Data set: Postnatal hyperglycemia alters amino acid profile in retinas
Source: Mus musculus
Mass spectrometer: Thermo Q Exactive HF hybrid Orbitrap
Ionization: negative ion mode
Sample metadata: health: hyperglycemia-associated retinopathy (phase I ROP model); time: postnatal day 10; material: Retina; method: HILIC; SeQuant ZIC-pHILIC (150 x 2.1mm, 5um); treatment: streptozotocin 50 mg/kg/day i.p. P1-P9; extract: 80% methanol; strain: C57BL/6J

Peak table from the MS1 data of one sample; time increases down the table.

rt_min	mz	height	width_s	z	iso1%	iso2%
0.13	122.0842	1.4e5	6	-	-	-
0.13	72.0079	1.3e5	9	-	-	-
0.13	114.9348	1.3e5	9	-	-	-
0.13	161.0443	1.2e5	6	-	-	-
0.13	227.2009	1.2e5	9	1	11	-
0.13	135.0439	1.2e5	9	-	-	-
0.13	99.0076	1.1e5	8	-	-	-
0.13	131.0337	1.1e5	6	-	-	-
0.13	111.0076	9.7e4	9	-	-	-
0.13	113.0474	9.5e4	6	-	-	-
0.13	174.0978	9.0e4	6	-	-	-
0.13	92.0463	9.0e4	6	-	-	-
0.13	124.0391	7.7e4	6	-	-	-
0.13	266.0891	7.1e4	6	-	-	-
0.13	128.0704	6.9e4	9	-	-	-
0.13	126.0548	6.8e4	11	-	-	-
0.13	129.0181	5.4e4	8	-	-	-
0.13	193.0706	5.1e4	8	-	-	-
0.13	144.0442	4.7e4	8	-	-	-
0.13	83.0126	4.5e4	11	-	-	-
0.13	117.0262	4.2e4	9	-	-	-
0.13	150.0548	4.2e4	8	-	-	-
0.13	269.2119	3.9e4	12	-	-	-
0.13	85.0112	3.6e4	9	-	-	-
0.13	199.0751	3.5e4	6	-	-	-
0.13	231.0055	3.5e4	8	-	-	-
0.13	150.0006	3.5e4	9	-	-	-
0.13	253.2168	3.1e4	14	-	-	-
0.13	144.0653	3.0e4	6	-	-	-
0.13	123.0221	2.8e4	6	-	-	-
0.13	153.0658	2.8e4	8	-	-	-
0.13	165.0658	2.4e4	8	-	-	-
0.13	110.0711	2.4e4	6	-	-	-
0.13	180.0656	2.2e4	11	-	-	-
0.13	158.0599	2.1e4	4	-	-	-
0.13	141.0181	2.0e4	9	-	-	-
0.15	171.0189	1.2e5	8	-	-	-
0.15	169.0971	1.2e5	133	-	-	-
0.15	162.0185	1.1e5	12	-	-	-
0.15	122.0235	1.0e5	9	-	-	-
0.15	99.0439	8.3e4	9	-	-	-
0.15	213.1852	7.1e4	12	-	-	-
0.15	137.0232	5.4e4	11	-	-	-
0.15	97.0283	5.2e4	8	-	-	-
0.15	136.0392	4.2e4	8	-	-	-
0.15	111.0439	4.0e4	8	-	-	-
0.15	151.0388	3.8e4	11	-	-	-
0.15	241.2166	3.5e4	11	-	-	-
0.15	185.0807	3.5e4	8	-	-	-
0.15	124.0003	3.4e4	8	-	-	-
0.15	139.0388	3.1e4	11	-	-	-
0.15	155.1065	3.1e4	12	-	-	-
0.15	138.0185	3.0e4	11	-	-	-
0.15	189.0295	3.0e4	8	-	-	-
0.15	140.0705	3.0e4	11	-	-	-
0.15	118.0286	2.9e4	5	-	-	-
0.15	93.0165	2.7e4	6	-	-	-
0.15	239.0590	2.6e4	12	-	-	-
0.15	161.0345	2.5e4	15	-	-	-
0.15	108.0442	2.5e4	12	-	-	-
0.15	74.0316	2.4e4	8	-	-	-
0.15	153.0909	1.6e4	6	-	-	-
0.17	114.9351	1.4e5	20	-	-	-
0.17	118.9170	7.3e4	8	-	-	-
0.17	250.1443	1.7e4	9	-	-	-
0.21	116.9332	5.9e4	187	-	-	-
0.21	93.0177	3.9e4	101	-	-	-
0.24	194.9049	7.8e4	13	-	-	-
0.24	117.9274	3.2e4	11	-	-	-
0.24	235.1697	2.4e4	62	-	-	-
0.26	334.8959	5.0e4	127	-	-	-
0.26	91.0050	1.8e4	21	-	-	-
0.35	400.8676	2.6e4	126	-	-	-
0.37	94.9960	1.6e4	55	-	-	-
0.40	294.9031	6.2e4	127	-	-	-
0.40	132.0290	2.6e4	12	-	-	-
0.40	147.0301	1.8e4	15	-	-	-
0.42	119.0351	2.2e4	14	-	-	-
0.42	143.0351	1.9e4	16	-	-	-
0.44	106.0198	5.3e4	10	-	-	-
0.53	119.0350	2.1e4	11	-	-	-
0.56	106.0599	5.2e4	9	-	-	-
0.58	198.9534	3.6e4	119	-	-	-
0.58	222.8213	1.7e4	12	-	-	-
0.58	94.9627	1.6e4	47	-	-	-
0.58	91.0052	1.6e4	47	-	-	-
0.71	106.0593	8.8e4	15	-	-	-
0.71	106.0199	8.7e4	23	-	-	-
0.73	177.0408	1.9e4	35	-	-	-
0.76	123.0664	3.3e4	136	-	-	-
0.76	107.0549	3.3e4	22	-	-	-
0.76	92.0323	3.1e4	44	-	-	-
0.76	119.0350	2.8e4	15	-	-	-
0.76	147.0301	2.7e4	11	-	-	-
0.76	79.0290	2.3e4	77	-	-	-
0.76	131.0432	1.8e4	85	-	-	-
0.80	272.0183	3.1e4	127	-	-	-
0.83	121.0282	5.1e4	8	-	-	-
0.85	105.9348	8.4e4	136	-	-	-
0.85	206.9491	3.3e4	7	-	-	-
0.85	107.0147	3.1e4	36	-	-	-
0.85	134.9719	2.5e4	126	-	-	-
0.85	258.9206	2.2e4	117	-	-	-
0.85	232.9240	2.2e4	121	-	-	-
0.85	276.9312	2.1e4	76	-	-	-
0.85	140.9769	1.7e4	27	-	-	-
0.91	147.0300	2.3e4	8	-	-	-
0.94	166.9563	1.0e5	130	-	-	-
0.98	320.8950	2.8e4	115	-	-	-
1.01	106.0198	8.8e4	13	-	-	-
1.01	121.0283	4.9e4	26	-	-	-
1.09	96.9763	4.5e4	187	-	-	-
1.12	268.9240	2.4e4	86	-	-	-
1.14	135.0300	6.9e4	159	-	-	-
1.14	119.0351	2.9e4	19	-	-	-
1.14	67.0289	2.8e4	27	-	-	-
1.14	241.1200	1.7e4	22	-	-	-
1.14	124.0585	1.7e4	130	-	-	-
1.16	122.9663	1.1e5	129	-	-	-
1.16	120.0191	4.1e4	125	-	-	-
1.16	179.0564	2.5e4	96	-	-	-
1.18	106.0590	8.2e4	5	-	-	-
1.18	165.0405	1.9e4	11	-	-	-
1.18	93.0275	1.6e4	40	-	-	-
1.27	106.0596	1.1e5	7	-	-	-
1.27	160.0505	7.5e4	141	-	-	-
1.27	173.0458	6.6e4	134	-	-	-
1.27	143.0352	3.5e4	34	-	-	-
1.30	107.0239	1.3e5	159	-	-	-
1.30	119.0350	2.8e4	8	-	-	-
1.41	106.0594	8.9e4	10	-	-	-
1.43	104.0242	6.5e4	64	-	-	-
1.45	206.0674	2.0e4	104	-	-	-
1.48	119.0350	2.8e4	10	-	-	-
1.48	151.0694	2.3e4	99	-	-	-
1.50	229.0836	5.0e4	70	-	-	-
1.53	242.1041	2.8e4	67	-	-	-
1.53	220.9355	2.8e4	117	-	-	-
1.55	146.0712	1.3e5	144	1	9	-
1.55	144.0555	1.2e5	113	-	-	-
1.55	161.0821	1.1e5	90	1	9	-
1.55	161.0457	1.0e5	36	-	-	-
1.55	162.0774	1.0e5	144	-	-	-
1.55	204.0881	9.0e4	176	-	-	-
1.55	164.0818	6.5e4	145	-	-	-
1.55	183.0666	6.3e4	80	-	-	-
1.55	148.0617	6.1e4	70	-	-	-
1.55	151.0613	5.9e4	155	-	-	-
1.55	176.0567	4.5e4	110	-	-	-
1.55	218.1039	4.5e4	142	-	-	-
1.55	200.0569	3.9e4	58	-	-	-
1.55	189.0884	3.8e4	82	-	-	-
1.55	169.0509	3.7e4	113	-	-	-
1.55	143.0351	3.7e4	11	-	-	-
1.55	119.0351	3.3e4	18	-	-	-
1.55	170.0461	3.3e4	90	-	-	-
1.55	139.0613	3.2e4	138	-	-	-
1.55	84.0272	3.2e4	139	-	-	-
1.55	217.0835	3.0e4	105	-	-	-
1.55	89.0133	2.8e4	33	-	-	-
1.55	122.0711	2.8e4	124	-	-	-
1.55	117.0445	2.7e4	165	-	-	-
1.55	149.0820	2.6e4	96	-	-	-
1.55	152.0817	2.3e4	136	-	-	-
1.55	220.0832	2.2e4	94	-	-	-
1.55	93.0446	2.1e4	25	-	-	-
1.55	147.0552	2.1e4	13	-	-	-
1.55	158.0348	1.9e4	65	-	-	-
1.55	254.1154	1.8e4	50	-	-	-
1.55	190.0805	1.7e4	97	-	-	-
1.55	246.0990	1.6e4	33	-	-	-
1.55	188.0819	1.6e4	113	-	-	-
1.57	174.0662	5.0e4	125	-	-	-
1.57	213.0774	2.0e4	14	-	-	-
1.57	172.0506	1.8e4	64	-	-	-
1.64	269.1152	3.1e4	25	-	-	-
1.64	206.9491	2.9e4	44	-	-	-
1.64	145.9823	2.5e4	79	-	-	-
1.64	244.1197	1.6e4	64	-	-	-
1.64	336.8982	1.5e4	88	-	-	-
1.67	91.0051	1.5e4	40	-	-	-
1.69	108.0384	1.3e5	151	-	-	-
1.69	165.0770	1.0e5	177	-	-	-
1.69	135.0664	9.7e4	142	-	-	-
1.69	210.0777	9.0e4	113	-	-	-
1.69	188.0568	7.7e4	125	-	-	-
1.69	135.0551	7.0e4	81	-	-	-
1.69	133.0588	6.9e4	90	-	-	-
1.69	237.0887	5.7e4	124	-	-	-
1.69	158.0712	5.1e4	80	-	-	-
1.69	108.0321	4.4e4	155	-	-	-
1.69	134.0586	3.7e4	125	-	-	-
1.69	266.1156	3.7e4	23	-	-	-
1.69	132.0385	3.4e4	91	-	-	-
1.69	226.0727	2.1e4	98	-	-	-
1.69	234.0989	2.0e4	34	-	-	-
1.69	296.1262	1.9e4	15	-	-	-
1.69	228.0995	1.8e4	12	-	-	-
1.69	258.1104	1.8e4	85	-	-	-
1.69	156.9539	1.8e4	119	-	-	-
1.69	120.0429	1.8e4	67	-	-	-
1.69	170.0712	1.7e4	63	-	-	-
1.69	183.0513	1.6e4	130	-	-	-
1.69	203.0565	1.6e4	135	-	-	-
1.71	213.0886	1.3e5	148	-	-	-
1.71	106.0203	1.0e5	26	-	-	-
1.71	187.0727	4.6e4	90	-	-	-
1.71	143.0352	4.5e4	22	-	-	-
1.71	227.1043	4.4e4	79	-	-	-
1.71	191.0564	3.4e4	93	-	-	-
1.71	179.0928	2.6e4	144	-	-	-
1.71	219.0880	2.0e4	9	-	-	-
1.71	227.0679	1.8e4	78	-	-	-
1.73	96.0555	1.0e5	144	-	-	-
1.73	158.0461	1.0e5	113	-	-	-
1.73	160.0617	9.6e4	124	-	-	-
1.73	84.0191	9.1e4	87	-	-	-
1.73	184.0619	9.0e4	136	-	-	-
1.73	108.0554	8.7e4	144	-	-	-
1.73	117.0194	8.0e4	36	-	-	-
1.73	203.0929	7.5e4	125	-	-	-
1.73	119.0602	6.5e4	156	-	-	-
1.73	188.0932	5.8e4	90	-	-	-
1.73	146.0541	5.7e4	147	-	-	-
1.73	146.0348	5.6e4	111	-	-	-
1.73	133.0395	5.4e4	156	-	-	-
1.73	196.0619	5.4e4	100	-	-	-
1.73	80.0242	4.1e4	98	-	-	-
1.73	146.0460	4.0e4	61	-	-	-
1.73	223.0730	3.8e4	125	-	-	-
1.73	231.0992	3.1e4	144	-	-	-
1.73	125.0708	2.7e4	71	-	-	-
1.73	149.0538	2.6e4	139	-	-	-
1.73	137.0708	2.6e4	44	-	-	-
1.73	215.1042	2.5e4	121	-	-	-
1.73	176.0931	2.5e4	62	-	-	-
1.73	174.0855	2.0e4	45	-	-	-
1.73	115.0290	2.0e4	44	-	-	-
1.73	185.0459	1.9e4	85	-	-	-
1.73	250.0841	1.8e4	34	-	-	-
1.73	218.0675	1.7e4	65	-	-	-
1.73	217.0915	1.7e4	13	-	-	-
1.73	131.0602	1.6e4	29	-	-	-
1.73	181.0509	1.5e4	13	-	-	-
1.75	107.0148	3.6e4	20	-	-	-
1.75	121.0588	2.3e4	139	-	-	-
1.75	282.1105	2.3e4	65	-	-	-
1.80	76.9688	4.8e4	185	-	-	-
1.80	194.9389	2.9e4	126	-	-	-
1.82	93.0185	3.2e4	8	-	-	-
1.82	154.9462	2.9e4	127	-	-	-
1.82	360.8878	1.6e4	115	-	-	-
1.89	94.9961	1.6e4	102	-	-	-
1.91	119.0350	2.6e4	12	-	-	-
1.98	173.9564	2.0e4	127	-	-	-
1.98	235.9529	1.5e4	119	-	-	-
2.00	144.9743	1.4e5	134	-	-	-
2.00	184.9669	5.8e4	32	-	-	-
2.00	121.0283	3.3e4	16	-	-	-
2.00	312.0108	2.5e4	127	-	-	-
2.02	298.9131	3.3e4	117	-	-	-
2.05	206.0460	3.5e4	128	-	-	-
2.05	147.0300	2.3e4	7	-	-	-
2.09	106.0197	7.9e4	14	-	-	-
2.09	143.0351	2.7e4	9	-	-	-
2.14	156.9419	2.0e4	126	-	-	-
2.18	142.0399	3.5e4	64	-	-	-
2.18	205.0722	3.2e4	141	-	-	-
2.18	192.0881	2.6e4	93	-	-	-
2.18	197.0823	2.4e4	65	-	-	-
2.18	195.0666	1.5e4	67	-	-	-
2.23	94.9626	1.7e4	72	-	-	-
2.27	170.9958	2.7e4	136	-	-	-
2.34	439.2466	1.8e4	9	-	-	-
2.34	788.5458	1.7e4	12	-	-	-
2.36	174.0774	9.2e4	125	-	-	-
2.36	747.5179	8.0e4	19	1	51	-
2.36	857.5193	6.6e4	17	1	47	-
2.36	883.5348	5.2e4	16	1	53	-
2.36	701.5141	4.7e4	14	1	47	-
2.36	193.0721	4.0e4	111	-	-	-
2.36	810.5299	3.7e4	19	1	46	-
2.36	134.0541	2.9e4	91	-	-	-
2.36	908.5457	2.2e4	12	1	70	-
2.39	882.5296	2.0e4	19	-	-	-
2.39	438.7445	1.9e4	10	-	-	-
2.41	416.7605	8.4e4	19	2	54	-
2.41	766.5409	7.1e4	26	1	54	-
2.41	878.4990	5.1e4	16	1	72	-
2.41	673.4816	3.0e4	16	1	51	-
2.41	404.7605	2.1e4	20	2	74	-
2.41	906.5305	2.0e4	12	1	74	-
2.41	253.1202	1.6e4	68	-	-	-
2.44	774.5459	4.0e4	24	1	65	-
2.44	125.8978	2.5e4	52	-	-	-
2.44	315.0751	2.4e4	12	-	-	-
2.44	309.2221	2.0e4	12	-	-	-
2.44	562.5205	1.8e4	9	-	-	-
2.44	699.4973	1.8e4	9	-	-	-
2.46	762.5087	1.4e5	28	1	58	-
2.46	791.5441	1.1e5	26	-	-	-
2.46	564.5363	4.7e4	13	1	54	-
2.46	772.5297	4.0e4	26	1	62	-
2.46	240.0586	3.9e4	17	-	-	-
2.46	788.5244	3.8e4	28	1	64	-
2.46	722.5138	3.0e4	31	1	54	-
2.46	149.0084	2.5e4	13	-	-	-
2.46	166.0394	2.3e4	13	-	-	-
2.46	285.2219	2.2e4	12	-	-	-
2.46	297.0467	2.0e4	24	-	-	-
2.46	881.5186	1.6e4	14	-	-	-
2.49	821.5754	1.3e5	29	-	-	-
2.49	866.5563	1.2e5	26	1	52	22
2.49	106.0599	9.9e4	24	-	-	-
2.49	746.5140	9.2e4	28	-	-	-
2.49	106.0205	7.8e4	26	-	-	-
2.49	894.5876	7.2e4	25	1	52	-
2.49	223.0276	6.7e4	17	-	-	-
2.49	387.1845	5.5e4	17	-	-	-
2.49	536.5050	4.1e4	15	-	-	-
2.49	401.1999	3.1e4	17	-	-	-
2.49	846.5878	2.8e4	27	1	63	-
2.49	314.0772	2.8e4	12	-	-	-
2.49	871.5908	2.5e4	24	-	-	-
2.49	834.5077	2.2e4	18	-	-	-
2.49	938.5568	2.2e4	17	-	-	-
2.49	355.2641	2.1e4	9	-	-	-
2.49	738.5097	1.8e4	28	-	-	-
2.49	749.5321	1.6e4	18	-	-	-
2.52	339.2324	5.0e4	19	-	-	-
2.52	331.2639	3.6e4	19	-	-	-
2.52	183.0104	2.2e4	14	-	-	-
2.52	307.2639	2.0e4	17	-	-	-
2.52	337.1841	1.8e4	12	-	-	-
2.52	265.1476	1.7e4	7	-	-	-
2.55	250.1443	5.6e4	14	-	-	-
2.58	373.1687	1.1e5	15	1	18	-
2.58	309.1527	1.1e5	14	1	16	-
2.58	818.5561	7.3e4	24	1	46	-
2.58	359.1531	6.6e4	13	-	-	-
2.58	323.1682	6.2e4	14	-	-	-
2.58	354.3373	5.0e4	18	1	29	-
2.58	329.2481	4.8e4	17	-	-	-
2.58	848.6034	4.8e4	29	1	44	-
2.58	447.1340	4.7e4	19	-	-	-
2.58	822.5799	3.7e4	36	-	-	-
2.58	311.0695	3.5e4	15	-	-	-
2.58	319.1909	3.0e4	14	-	-	-
2.58	301.2533	2.3e4	12	-	-	-
2.58	328.1831	2.0e4	19	-	-	-
2.58	764.5110	2.0e4	27	-	-	-
2.58	716.5242	2.0e4	34	-	-	-
2.58	638.4828	1.8e4	9	-	-	-
2.61	792.5405	1.4e5	27	1	52	-
2.61	295.1369	1.4e5	14	1	21	-
2.61	277.2169	9.8e4	16	1	25	-
2.61	766.5233	9.6e4	26	1	43	-
2.61	106.0198	9.1e4	9	-	-	-
2.61	283.1101	8.7e4	12	-	-	-
2.61	301.2168	7.7e4	16	1	20	-
2.61	842.5563	6.3e4	27	1	58	-
2.61	137.0457	6.0e4	23	-	-	-
2.61	305.2482	5.9e4	16	-	-	-
2.61	297.2432	5.4e4	16	-	-	-
2.61	312.2905	5.1e4	18	-	-	-
2.61	870.5878	4.9e4	27	-	-	-
2.61	143.0352	4.4e4	48	-	-	-
2.61	548.2185	4.3e4	19	-	-	-
2.61	370.2959	4.2e4	16	-	-	-
2.61	345.2431	4.2e4	16	-	-	-
2.61	107.0151	3.3e4	55	-	-	-
2.61	343.2274	3.0e4	14	-	-	-
2.61	257.1151	3.0e4	57	-	-	-
2.61	436.2450	2.8e4	14	-	-	-
2.61	123.0300	2.4e4	144	-	-	-
2.61	226.1091	2.1e4	53	-	-	-
2.61	388.3066	2.0e4	10	-	-	-
2.64	277.1441	1.1e5	14	-	-	-
2.64	191.0928	8.9e4	156	-	-	-
2.64	281.1213	8.4e4	12	-	-	-
2.64	249.1855	8.0e4	14	-	-	-
2.64	211.0729	6.6e4	136	-	-	-
2.64	228.0884	6.3e4	66	-	-	-
2.64	249.1524	5.5e4	12	-	-	-
2.64	251.2011	5.4e4	14	-	-	-
2.64	239.1044	5.1e4	93	-	-	-
2.64	255.0995	5.0e4	113	-	-	-
2.64	269.2118	4.6e4	16	-	-	-
2.64	164.0567	4.6e4	10	-	-	-
2.64	176.0819	3.9e4	80	-	-	-
2.64	241.0837	3.8e4	137	-	-	-
2.64	247.1698	3.0e4	12	-	-	-
2.64	226.0839	2.8e4	24	-	-	-
2.64	240.0996	2.7e4	102	-	-	-
2.64	158.0541	2.6e4	139	-	-	-
2.64	205.1085	2.1e4	36	-	-	-
2.64	205.1589	2.1e4	24	-	-	-
2.64	291.1599	1.9e4	12	-	-	-
2.64	326.4118	1.8e4	10	-	-	-
2.64	96.0317	1.7e4	71	-	-	-
